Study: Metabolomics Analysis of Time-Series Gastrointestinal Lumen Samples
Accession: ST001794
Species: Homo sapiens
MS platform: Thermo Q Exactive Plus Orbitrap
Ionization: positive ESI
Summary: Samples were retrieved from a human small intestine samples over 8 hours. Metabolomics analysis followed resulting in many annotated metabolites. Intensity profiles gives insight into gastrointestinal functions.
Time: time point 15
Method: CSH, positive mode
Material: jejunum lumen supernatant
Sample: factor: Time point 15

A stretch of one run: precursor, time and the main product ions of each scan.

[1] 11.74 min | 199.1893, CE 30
**main peaks (over 20%)** 199.1895
**other peaks (up to 20%)** 74.0965

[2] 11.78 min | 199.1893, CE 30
**main peaks (over 20%)** 199.1894
**other peaks (up to 20%)** 74.0967, 83.0858

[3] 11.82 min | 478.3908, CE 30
**main peaks (over 20%)** 88.1124

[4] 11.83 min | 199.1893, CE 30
**main peaks (over 20%)** 199.1894
**other peaks (up to 20%)** 74.0967, 111.1171

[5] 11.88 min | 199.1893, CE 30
**main peaks (over 20%)** 199.1894
**other peaks (up to 20%)** 74.0966, 83.0856, 111.1176

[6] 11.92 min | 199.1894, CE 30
**main peaks (over 20%)** 199.1895
**other peaks (up to 20%)** 74.0967, 83.0856, 100.0763

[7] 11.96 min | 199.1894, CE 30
**main peaks (over 20%)** 199.1895
**other peaks (up to 20%)** 74.0966

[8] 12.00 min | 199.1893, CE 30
**main peaks (over 20%)** 199.1895
**other peaks (up to 20%)** 74.0968, 111.1169

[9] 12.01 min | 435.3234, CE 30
**main peaks (over 20%)** 192.1469, 201.0817, 206.8649, 224.8140

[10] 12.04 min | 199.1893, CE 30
**main peaks (over 20%)** 199.1895
**other peaks (up to 20%)** 74.0966, 83.0856, 98.1047

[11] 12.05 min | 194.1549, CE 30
**main peaks (over 20%)** 194.1547
**other peaks (up to 20%)** 98.0605

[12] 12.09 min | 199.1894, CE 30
**main peaks (over 20%)** 199.1894
**other peaks (up to 20%)** 74.0966, 111.1176

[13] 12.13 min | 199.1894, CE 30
**main peaks (over 20%)** 199.1895
**other peaks (up to 20%)** 74.0966, 80.9482, 83.0858

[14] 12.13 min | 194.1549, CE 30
**main peaks (over 20%)** 194.1547
**other peaks (up to 20%)** 194.0102, 194.1131, 194.1214, 194.2093

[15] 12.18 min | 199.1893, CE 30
**main peaks (over 20%)** 199.1895
**other peaks (up to 20%)** 74.0967, 83.0858, 84.0893

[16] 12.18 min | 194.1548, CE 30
**main peaks (over 20%)** 194.1548
**other peaks (up to 20%)** 98.0604

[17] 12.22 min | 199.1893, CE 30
**main peaks (over 20%)** 199.1895
**other peaks (up to 20%)** 74.0967

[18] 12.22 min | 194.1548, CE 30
**main peaks (over 20%)** 194.1548
**other peaks (up to 20%)** 98.0604

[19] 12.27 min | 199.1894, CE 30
**main peaks (over 20%)** 199.1894
**other peaks (up to 20%)** 74.0965, 83.0858, 111.1170

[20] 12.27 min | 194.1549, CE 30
**main peaks (over 20%)** 194.1547
**other peaks (up to 20%)** 194.0108, 194.0994, 194.1219, 194.1951

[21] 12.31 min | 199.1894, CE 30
**main peaks (over 20%)** 199.1895
**other peaks (up to 20%)** 74.0965, 111.1171

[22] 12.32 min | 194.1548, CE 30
**main peaks (over 20%)** 194.1547
**other peaks (up to 20%)** 98.0603

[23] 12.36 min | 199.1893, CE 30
**main peaks (over 20%)** 199.1894
**other peaks (up to 20%)** 74.0967, 100.0759

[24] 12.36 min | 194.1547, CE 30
**main peaks (over 20%)** 194.1547
**other peaks (up to 20%)** 98.0604

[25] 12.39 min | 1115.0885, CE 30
**main peaks (over 20%)** 88.1124
**other peaks (up to 20%)** 71.0857

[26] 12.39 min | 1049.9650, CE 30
**main peaks (over 20%)** 1049.9645
**other peaks (up to 20%)** 147.1174, 637.6272, 681.6178

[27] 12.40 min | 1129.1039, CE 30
**main peaks (over 20%)** 102.1281
**other peaks (up to 20%)** 85.1016

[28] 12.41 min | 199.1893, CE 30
**main peaks (over 20%)** 199.1894
**other peaks (up to 20%)** 74.0966, 111.1172

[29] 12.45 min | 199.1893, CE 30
**main peaks (over 20%)** 199.1895
**other peaks (up to 20%)** 74.0967

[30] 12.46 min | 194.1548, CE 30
**main peaks (over 20%)** 194.1548
**other peaks (up to 20%)** 98.0604

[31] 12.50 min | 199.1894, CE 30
**main peaks (over 20%)** 199.1895
**other peaks (up to 20%)** 74.0968, 100.0759, 111.1168

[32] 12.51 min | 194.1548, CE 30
**main peaks (over 20%)** 194.1547
**other peaks (up to 20%)** 194.0098

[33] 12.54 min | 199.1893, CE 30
**main peaks (over 20%)** 199.1895
**other peaks (up to 20%)** 74.0967, 83.0857, 111.1173

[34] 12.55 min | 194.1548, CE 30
**main peaks (over 20%)** 194.1547
**other peaks (up to 20%)** 98.0603

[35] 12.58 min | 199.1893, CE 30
**main peaks (over 20%)** 199.1894
**other peaks (up to 20%)** 74.0966, 83.0860, 111.1169

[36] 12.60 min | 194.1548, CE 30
**main peaks (over 20%)** 194.1547
**other peaks (up to 20%)** 194.1969

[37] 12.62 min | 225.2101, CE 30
**main peaks (over 20%)** 102.1281
**other peaks (up to 20%)** 88.1124, 100.1122

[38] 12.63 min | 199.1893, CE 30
**main peaks (over 20%)** 199.1894
**other peaks (up to 20%)** 74.0967, 83.0860, 111.1176

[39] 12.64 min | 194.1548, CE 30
**main peaks (over 20%)** 194.1547
**other peaks (up to 20%)** 98.0605

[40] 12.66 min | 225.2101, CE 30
**main peaks (over 20%)** 102.1281
**other peaks (up to 20%)** 88.1124, 100.1126

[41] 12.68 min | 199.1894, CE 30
**main peaks (over 20%)** 199.1895
**other peaks (up to 20%)** 74.0967, 83.0857

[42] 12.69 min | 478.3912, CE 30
**main peaks (over 20%)** 88.1124

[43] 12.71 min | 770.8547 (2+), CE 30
**main peaks (over 20%)** 158.9649, 226.9525, 362.9277, 430.9154
**other peaks (up to 20%)** 90.9770, 226.9263, 294.9392, 304.1671, 498.9024, 566.8909, 702.8617

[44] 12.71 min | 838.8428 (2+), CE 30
**main peaks (over 20%)** 226.9523, 362.9276, 430.9159
**other peaks (up to 20%)** 90.9772, 158.9647, 202.5672, 226.9260, 226.9789, 257.5008, 294.9400, 430.8541, 498.9034, 566.8920, 788.1188

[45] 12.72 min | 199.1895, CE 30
**main peaks (over 20%)** 199.1895
**other peaks (up to 20%)** 74.0966

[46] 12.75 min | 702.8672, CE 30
**main peaks (over 20%)** 90.9772, 158.9647, 226.9525, 362.9263
**other peaks (up to 20%)** 93.0547, 101.1086, 294.8842, 294.9410, 430.9176, 439.1608, 509.7147

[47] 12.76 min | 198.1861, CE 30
**main peaks (over 20%)** 198.1861
**other peaks (up to 20%)** 83.0859, 97.1016

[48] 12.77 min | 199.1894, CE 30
**main peaks (over 20%)** 199.1895
**other peaks (up to 20%)** 74.0967, 83.0858

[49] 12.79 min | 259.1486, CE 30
**main peaks (over 20%)** 98.9200, 112.9186, 195.0549, 241.0919, 259.1520

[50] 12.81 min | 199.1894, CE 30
**main peaks (over 20%)** 199.1895
**other peaks (up to 20%)** 74.0966, 83.0859

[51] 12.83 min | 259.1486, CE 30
**main peaks (over 20%)** 93.1075, 174.8355, 201.8230, 259.1518

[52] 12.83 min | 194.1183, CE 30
**main peaks (over 20%)** 135.0444, 194.1205
**other peaks (up to 20%)** 98.0604

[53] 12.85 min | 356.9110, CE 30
**main peaks (over 20%)** 90.9770, 220.9350, 288.9232
**other peaks (up to 20%)** 119.6888, 164.7179, 201.7475, 203.6168, 215.5855

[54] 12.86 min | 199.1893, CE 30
**main peaks (over 20%)** 199.1894
**other peaks (up to 20%)** 74.0965, 100.0761

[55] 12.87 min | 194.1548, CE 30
**main peaks (over 20%)** 194.1546
**other peaks (up to 20%)** 98.0605, 135.0446

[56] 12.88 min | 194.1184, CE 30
**main peaks (over 20%)** 135.0446, 194.1207
**other peaks (up to 20%)** 84.0450, 98.0603

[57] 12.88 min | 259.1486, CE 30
**main peaks (over 20%)** 100.6154, 103.6278, 202.5605

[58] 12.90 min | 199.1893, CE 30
**main peaks (over 20%)** 199.1894
**other peaks (up to 20%)** 74.0966

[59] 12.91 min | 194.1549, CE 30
**main peaks (over 20%)** 194.1547
**other peaks (up to 20%)** 98.0602, 135.0446

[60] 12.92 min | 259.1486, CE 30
**main peaks (over 20%)** 177.9426, 201.8211

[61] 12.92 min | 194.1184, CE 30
**main peaks (over 20%)** 135.0446, 194.1201
**other peaks (up to 20%)** 98.0603

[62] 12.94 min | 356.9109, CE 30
**main peaks (over 20%)** 90.9770, 220.9354, 288.9244
**other peaks (up to 20%)** 231.8632, 316.2443, 329.9792

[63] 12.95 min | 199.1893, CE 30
**main peaks (over 20%)** 199.1895
**other peaks (up to 20%)** 74.0966

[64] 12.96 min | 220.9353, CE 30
**main peaks (over 20%)** 90.9770
**other peaks (up to 20%)** 95.0491, 142.9967

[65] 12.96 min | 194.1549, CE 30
**main peaks (over 20%)** 194.1548
**other peaks (up to 20%)** 98.0601, 135.0447

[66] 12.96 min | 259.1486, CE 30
**main peaks (over 20%)** 71.5226, 94.1934, 111.0270, 135.7088, 174.2299, 221.7793

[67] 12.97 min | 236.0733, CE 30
**main peaks (over 20%)** 104.0710, 141.0015, 219.0486
**other peaks (up to 20%)** 76.9049, 95.0500, 97.9949, 133.1052, 236.0724

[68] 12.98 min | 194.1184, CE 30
**main peaks (over 20%)** 135.0446, 194.1201
**other peaks (up to 20%)** 98.0602

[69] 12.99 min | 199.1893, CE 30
**main peaks (over 20%)** 199.1894
**other peaks (up to 20%)** 74.0967

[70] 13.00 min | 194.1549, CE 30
**main peaks (over 20%)** 194.1547
**other peaks (up to 20%)** 98.0600, 135.0444
